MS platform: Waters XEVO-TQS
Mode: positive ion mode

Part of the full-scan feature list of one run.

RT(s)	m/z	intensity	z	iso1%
660	326.177	1.5e7	-	-
661	612.569	2.4e7	-	-
661	402.163	1.6e7	-	-
664	535.437	2.5e7	-	-
664	834.866	1.4e7	-	-
665	326.433	1.4e7	-	-
666	268.114	1.5e7	-	-
667	613.017	2.0e7	-	-
667	537.549	1.9e7	-	-
667	516.682	1.8e7	-	-
667	387.760	1.7e7	-	-
668	536.525	2.5e7	-	-
668	831.346	1.5e7	-	-
669	541.902	1.5e7	-	-
670	402.291	1.7e7	-	-
670	326.305	1.4e7	-	-
670	326.498	1.4e7	-	-
672	537.998	1.9e7	-	-
672	537.869	1.9e7	-	-
673	613.081	2.1e7	-	-
673	268.178	1.7e7	-	-
674	537.934	1.9e7	-	-
674	834.674	1.5e7	-	-
674	268.370	1.4e7	-	-
675	537.677	1.9e7	-	-
675	687.267	1.6e7	-	-
676	761.131	1.5e7	-	-
676	402.355	1.4e7	-	-
677	613.145	2.0e7	-	-
677	613.273	1.6e7	-	-
677	571.411	1.5e7	-	-
679	326.241	1.4e7	-	-
682	402.035	1.5e7	-	-
683	326.177	1.5e7	-	-
687	326.369	1.6e7	-	-
688	402.099	1.4e7	-	-
690	571.347	1.3e7	-	-
691	268.370	1.7e7	-	-
691	268.306	1.4e7	-	-
691	834.674	1.4e7	-	-
691	326.305	1.4e7	-	-
692	612.953	1.9e7	-	-
692	402.419	1.5e7	-	-
692	326.241	1.4e7	-	-
694	402.355	1.5e7	-	-
694	834.738	1.4e7	-	-
696	760.875	1.5e7	-	-
696	326.177	1.4e7	-	-
696	268.050	1.4e7	-	-
698	239.754	1.4e7	-	-
702	687.203	1.4e7	-	-
702	267.986	1.4e7	-	-
703	460.608	1.5e7	-	-
706	334.756	1.5e7	-	-
706	305.692	1.2e7	-	-
710	761.003	1.6e7	-	-
714	326.498	1.5e7	-	-
715	402.035	1.4e7	-	-
721	402.419	1.6e7	-	-
723	537.549	1.3e7	-	-
723	488.005	1.2e7	-	-
724	362.794	1.5e7	-	-
724	402.483	1.4e7	-	-
727	326.113	1.4e7	-	-
727	268.434	1.4e7	-	-
729	761.003	1.3e7	-	-
730	401.971	1.4e7	-	-
731	402.099	1.4e7	-	-
732	834.482	1.3e7	-	-
733	761.067	1.2e7	-	-
734	542.670	1.3e7	-	-
734	537.869	1.2e7	-	-
736	760.875	1.3e7	-	-
737	571.475	1.3e7	-	-
738	267.922	1.3e7	-	-
738	267.858	1.2e7	-	-
739	268.434	1.3e7	-	-
739	541.902	1.3e7	-	-
740	570.771	1.2e7	-	-
743	760.939	1.4e7	-	-
746	760.811	1.3e7	-	-
749	570.707	1.5e7	-	-
749	761.067	1.2e7	-	-
751	488.133	1.3e7	-	-
751	268.498	1.3e7	-	-
755	834.482	1.5e7	-	-
755	570.771	1.4e7	-	-
757	267.922	1.3e7	-	-
758	305.692	1.5e7	-	-
759	488.069	1.2e7	-	-
762	268.434	1.5e7	-	-
762	761.067	1.3e7	-	-
762	612.889	1.3e7	-	-
763	537.037	1.5e7	-	-
763	326.113	1.5e7	-	-
765	516.746	1.4e7	-	-
765	325.985	1.4e7	-	-
766	401.971	1.5e7	-	-
766	687.395	1.3e7	-	-
767	541.902	1.5e7	-	-
